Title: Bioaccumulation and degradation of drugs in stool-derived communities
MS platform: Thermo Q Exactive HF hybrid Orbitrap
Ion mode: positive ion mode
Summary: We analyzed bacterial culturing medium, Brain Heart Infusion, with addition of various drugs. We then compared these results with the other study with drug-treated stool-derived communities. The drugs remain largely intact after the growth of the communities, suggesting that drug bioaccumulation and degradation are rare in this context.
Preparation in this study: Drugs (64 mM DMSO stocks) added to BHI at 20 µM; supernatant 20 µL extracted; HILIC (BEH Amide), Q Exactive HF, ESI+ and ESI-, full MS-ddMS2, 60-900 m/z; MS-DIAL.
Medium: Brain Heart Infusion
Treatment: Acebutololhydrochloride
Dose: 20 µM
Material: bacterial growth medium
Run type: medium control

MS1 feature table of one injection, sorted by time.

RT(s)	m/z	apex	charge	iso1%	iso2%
115	196.1446	3.7e5	-	-	-
115	153.0408	1.9e6	-	-	-
115	507.2818	1.9e6	1	26	-
115	479.2117	1.1e6	1	23	-
115	169.2571	1.1e6	-	-	-
115	86.1359	9.2e5	-	-	-
115	329.0432	8.6e5	-	-	-
115	455.3229	8.2e5	1	34	-
115	211.1078	7.7e5	-	-	-
115	68.1300	7.4e5	-	-	-
115	511.1488	6.9e5	-	-	-
115	66.1159	6.1e5	-	-	-
115	110.0603	5.0e5	-	-	-
115	84.1263	4.0e5	-	-	-
115	251.1006	3.8e5	-	-	-
115	339.1665	3.7e5	-	-	-
116	365.1821	3.4e6	1	19	-
116	128.1071	1.8e6	-	-	-
116	134.0714	1.6e6	-	-	-
116	203.0485	1.0e6	-	-	-
116	133.0721	7.9e5	-	-	-
116	269.1318	4.2e5	-	-	-
116	337.2236	4.0e5	-	-	-
116	188.1394	3.7e5	-	-	-
116	265.1182	3.7e5	-	-	-
116	192.1131	3.3e5	-	-	-
116	222.1713	3.6e6	1	14	-
116	190.1074	2.4e6	-	-	-
116	427.2188	1.8e6	1	19	-
116	205.0642	1.8e6	-	-	-
116	206.0847	1.7e6	1	14	-
116	287.1714	1.2e6	-	-	-
116	479.2616	1.1e6	1	31	-
116	114.0552	7.6e5	-	-	-
116	366.2021	7.3e5	-	-	-
116	573.3035	5.5e5	-	-	-
116	275.1391	5.5e5	-	-	-
116	322.1873	5.2e5	-	-	-
116	141.0659	4.9e5	-	-	-
116	406.1975	4.8e5	-	-	-
116	206.1028	4.6e5	-	-	-
116	701.3863	4.3e5	-	-	-
116	91.0546	3.4e5	-	-	-
117	138.0914	4.3e6	1	9	-
117	473.2762	4.2e6	1	26	-
117	203.1027	3.3e6	1	9	-
117	544.2405	2.1e6	1	34	-
117	264.1343	1.7e6	-	-	-
117	392.2545	1.6e6	1	18	-
117	475.2928	1.3e6	1	23	-
117	295.1289	1.1e6	-	-	-
117	223.1442	9.4e5	-	-	-
117	70.0656	9.3e5	-	-	-
117	604.3343	7.1e5	1	47	-
117	115.0868	6.7e5	-	-	-
117	228.1344	5.9e5	-	-	-
117	338.1826	5.6e5	-	-	-
117	146.1288	5.5e5	-	-	-
117	443.3231	5.1e5	-	-	-
117	641.3292	4.6e5	-	-	-
117	330.1811	4.2e5	-	-	-
117	374.1825	3.9e5	-	-	-
117	588.3756	3.8e5	-	-	-
117	216.1230	3.7e5	-	-	-
117	125.0711	4.2e6	1	9	-
117	303.1703	2.3e6	1	18	-
117	262.0976	1.8e6	1	22	-
117	221.1033	1.4e6	1	13	-
117	242.1863	1.3e6	-	-	-
117	151.0866	1.1e6	-	-	-
117	194.1288	7.3e5	-	-	-
117	230.1864	6.0e5	-	-	-
117	245.1285	5.9e5	-	-	-
117	574.2863	4.3e5	-	-	-
117	342.1811	3.9e5	-	-	-
117	239.1754	2.0e6	1	13	-
117	248.1395	5.8e5	-	-	-
117	225.0847	4.2e5	-	-	-
117	150.0663	4.0e5	-	-	-
117	332.1815	3.6e5	-	-	-
117	428.2501	3.6e5	-	-	-
118	172.1080	2.3e6	-	-	-
118	175.0866	2.0e6	-	-	-
118	283.1287	7.1e5	-	-	-
118	60.0580	7.0e5	-	-	-
118	184.0968	6.8e5	-	-	-
118	259.1035	6.4e5	-	-	-
118	160.1333	6.3e5	-	-	-
118	318.2176	6.2e5	-	-	-
118	390.1763	5.7e5	-	-	-
118	275.1602	5.2e5	-	-	-
118	193.0972	4.8e5	-	-	-
118	280.9955	4.8e5	-	-	-
118	208.1556	4.4e5	-	-	-
118	225.1598	4.1e5	-	-	-
118	60.0643	2.3e6	-	-	-
118	211.1191	1.4e6	-	-	-
118	313.1546	1.4e6	-	-	-
118	221.0921	9.0e5	-	-	-
118	117.1024	8.7e5	-	-	-
118	147.0553	7.9e5	-	-	-
118	84.0560	6.9e5	-	-	-
118	75.0688	5.5e5	-	-	-
118	213.1598	4.8e5	-	-	-
118	512.2872	4.3e5	1	43	-
118	434.2765	3.5e5	-	-	-
118	184.0830	3.4e5	-	-	-
119	298.1147	1.0e6	-	-	-
119	75.0751	9.9e5	-	-	-
119	177.1385	5.5e5	-	-	-
119	169.0972	4.2e6	1	8	-
119	200.0918	2.3e6	1	12	-
119	402.3075	2.2e6	1	19	-
119	109.0763	1.7e6	-	-	-
119	215.0485	1.0e6	-	-	-
119	138.1027	9.1e5	-	-	-
119	376.2102	6.8e5	-	-	-
119	264.1708	3.4e6	1	12	-
119	131.0947	3.0e6	-	-	-
119	441.3073	2.6e6	1	23	-
119	299.1966	1.8e6	-	-	-
119	186.0874	1.6e6	-	-	-
119	554.3301	1.4e6	1	19	-
119	303.1341	1.3e6	-	-	-
119	473.3450	1.2e6	-	-	-
119	351.0753	9.9e5	-	-	-
119	259.1444	5.1e5	-	-	-
119	231.1451	5.0e5	-	-	-
119	291.1162	4.8e5	-	-	-
119	189.1023	4.7e5	-	-	-
119	137.1415	4.4e5	-	-	-
119	152.0567	4.2e5	-	-	-
119	235.1080	4.0e5	-	-	-
119	63.0378	3.6e5	-	-	-
119	760.4232	3.5e5	-	-	-
120	62.7869	3.0e6	-	-	-
120	252.1475	2.8e6	-	-	-
120	62.7879	2.3e6	-	-	-
120	231.1130	2.1e6	-	-	-
120	370.2087	2.0e6	1	25	-
120	594.3978	1.9e6	1	32	-
120	169.0608	1.8e6	-	-	-
120	100.0509	1.4e6	-	-	-
120	625.3672	1.3e6	-	-	-
120	552.3757	1.2e6	1	44	-
120	110.0716	1.1e6	-	-	-
120	626.3689	9.1e5	-	-	-
120	273.1324	6.3e5	-	-	-
120	246.1335	5.8e5	-	-	-
120	839.5223	5.1e5	-	-	-
120	550.1961	4.6e5	-	-	-
120	215.1027	4.5e5	-	-	-
120	643.3817	4.3e5	-	-	-
120	184.1445	4.1e5	-	-	-
120	282.1336	4.0e5	-	-	-
120	838.4461	3.9e5	-	-	-
120	327.0082	3.4e5	-	-	-
120	300.1447	3.4e5	-	-	-
120	210.1126	1.7e6	-	-	-
120	518.2588	1.5e6	1	30	-
120	196.0969	1.3e6	-	-	-
120	333.1810	1.3e6	1	17	-
120	252.1695	1.1e6	-	-	-
120	99.0557	1.0e6	-	-	-
120	273.1599	1.0e6	-	-	-
120	671.4131	8.2e5	1	45	-
120	362.2106	8.1e5	-	-	-
120	241.1546	7.0e5	-	-	-
120	495.3290	6.9e5	-	-	-
120	198.1603	6.1e5	-	-	-
120	221.1286	5.9e5	-	-	-
120	124.0672	5.9e5	-	-	-
120	541.3352	5.9e5	-	-	-
120	219.1242	5.6e5	-	-	-
120	301.1661	5.3e5	-	-	-
120	390.2236	5.2e5	-	-	-
120	199.1191	5.0e5	-	-	-
120	534.2325	4.7e5	-	-	-
120	871.4922	4.3e5	1	63	-
120	351.2030	4.3e5	-	-	-
120	358.1872	3.9e5	-	-	-
120	433.2083	3.7e5	-	-	-
120	283.1654	3.4e5	-	-	-
121	740.4558	3.2e6	1	44	9
121	200.1030	3.1e6	1	11	-
121	362.1936	1.7e6	-	-	-
121	247.1191	1.5e6	-	-	-
121	271.1443	7.6e5	-	-	-
121	128.0707	6.3e5	-	-	-
121	588.4328	5.7e5	-	-	-
121	217.1296	5.2e5	-	-	-
121	81.0452	4.4e5	-	-	-
121	470.2614	4.2e5	-	-	-
121	119.0898	3.7e5	-	-	-
121	148.0605	3.5e5	-	-	-
121	239.1391	1.4e6	-	-	-
121	627.3175	1.3e6	1	37	-
121	374.1712	1.3e6	1	18	-
121	310.1875	7.7e5	-	-	-
121	116.1072	6.1e5	-	-	-
